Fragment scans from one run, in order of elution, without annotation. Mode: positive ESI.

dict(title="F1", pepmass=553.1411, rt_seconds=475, x=[391.102, 392.105, 149.099, 311.147, 167.105, 329.165, 393.104], rel_int=[100, 19, 10, 10, 8, 7, 3])

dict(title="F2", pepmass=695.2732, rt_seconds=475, x=[167.033, 291.088, 177.056, 309.100, 97.030, 207.138, 292.082, 178.057, 310.099, 273.077, 168.043, 341.128, 189.121, 113.061], rel_int=[100, 94, 73, 30, 27, 19, 13, 12, 10, 5, 5, 5, 5, 4])

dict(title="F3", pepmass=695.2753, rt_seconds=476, x=[291.087, 167.033, 177.056, 309.098, 97.028, 207.136, 292.088, 310.102, 168.037, 178.062, 245.079, 273.075, 225.151, 339.112], rel_int=[100, 98, 80, 32, 26, 24, 17, 10, 8, 8, 6, 5, 5, 4])

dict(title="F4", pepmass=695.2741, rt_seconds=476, x=[291.086, 167.035, 177.054, 97.029, 309.096, 207.137, 292.092, 168.037, 310.099, 225.149, 178.058, 245.083, 246.090, 217.083], rel_int=[100, 70, 64, 28, 28, 20, 13, 9, 8, 7, 6, 5, 4, 3])

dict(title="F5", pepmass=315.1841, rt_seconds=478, x=[119.085, 121.102, 93.072, 120.089, 145.103, 105.071, 91.054, 146.105, 157.105, 117.072, 197.133, 135.079, 199.114, 133.127], rel_int=[100, 22, 12, 11, 11, 10, 9, 8, 8, 7, 7, 7, 7, 6])

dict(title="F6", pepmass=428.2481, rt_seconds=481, x=[119.087, 297.181, 315.185, 179.110, 211.112, 251.175, 316.195, 120.107, 145.101, 269.191, 153.087, 157.095, 225.120, 139.081], rel_int=[100, 28, 17, 16, 13, 10, 9, 9, 8, 7, 7, 7, 6, 6])

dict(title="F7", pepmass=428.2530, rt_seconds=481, x=[119.086, 297.186, 120.086, 211.111, 315.199, 179.115, 269.191, 159.124, 145.101, 316.200, 179.077, 193.113, 71.044, 109.102], rel_int=[100, 31, 16, 15, 12, 11, 9, 9, 9, 8, 8, 7, 7, 7])

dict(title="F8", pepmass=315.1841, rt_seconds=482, x=[119.086, 120.089, 211.111, 183.119, 117.068, 145.099, 157.107, 207.107, 105.072, 159.121, 193.100, 130.106, 169.103, 135.086], rel_int=[100, 11, 11, 7, 6, 6, 6, 4, 4, 4, 3, 3, 3, 3])

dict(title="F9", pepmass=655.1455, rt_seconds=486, x=[317.066, 177.054, 318.072, 178.053, 655.152, 339.139, 349.207, 339.097, 272.148, 339.274, 331.080, 343.153], rel_int=[100, 67, 26, 9, 9, 8, 8, 8, 7, 7, 5, 5])

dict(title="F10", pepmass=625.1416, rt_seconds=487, x=[287.056, 177.055, 288.075, 339.102, 351.112, 625.147, 315.225], rel_int=[100, 46, 15, 7, 7, 6, 5])

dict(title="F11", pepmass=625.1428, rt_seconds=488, x=[287.056, 177.056, 288.061, 207.061, 178.081, 339.116, 163.036, 178.055, 301.089, 340.109, 289.057], rel_int=[100, 36, 11, 10, 9, 7, 6, 5, 5, 5, 4])

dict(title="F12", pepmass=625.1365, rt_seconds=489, x=[287.056, 177.055, 207.067, 288.057, 178.058, 339.108, 289.055, 520.736, 123.087, 321.089, 325.095, 322.114, 623.271, 321.146], rel_int=[100, 62, 17, 17, 14, 8, 7, 5, 5, 5, 5, 4, 4, 4])

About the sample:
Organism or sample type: Eremophila foliosissima
Instrument: micrOTOF-Q II
Study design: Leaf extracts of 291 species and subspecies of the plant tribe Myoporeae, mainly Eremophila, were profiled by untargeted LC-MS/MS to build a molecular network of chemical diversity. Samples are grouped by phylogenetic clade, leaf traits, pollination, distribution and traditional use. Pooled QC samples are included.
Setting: eremean
Phylogenetic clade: h12
Material: leaf extract
Project: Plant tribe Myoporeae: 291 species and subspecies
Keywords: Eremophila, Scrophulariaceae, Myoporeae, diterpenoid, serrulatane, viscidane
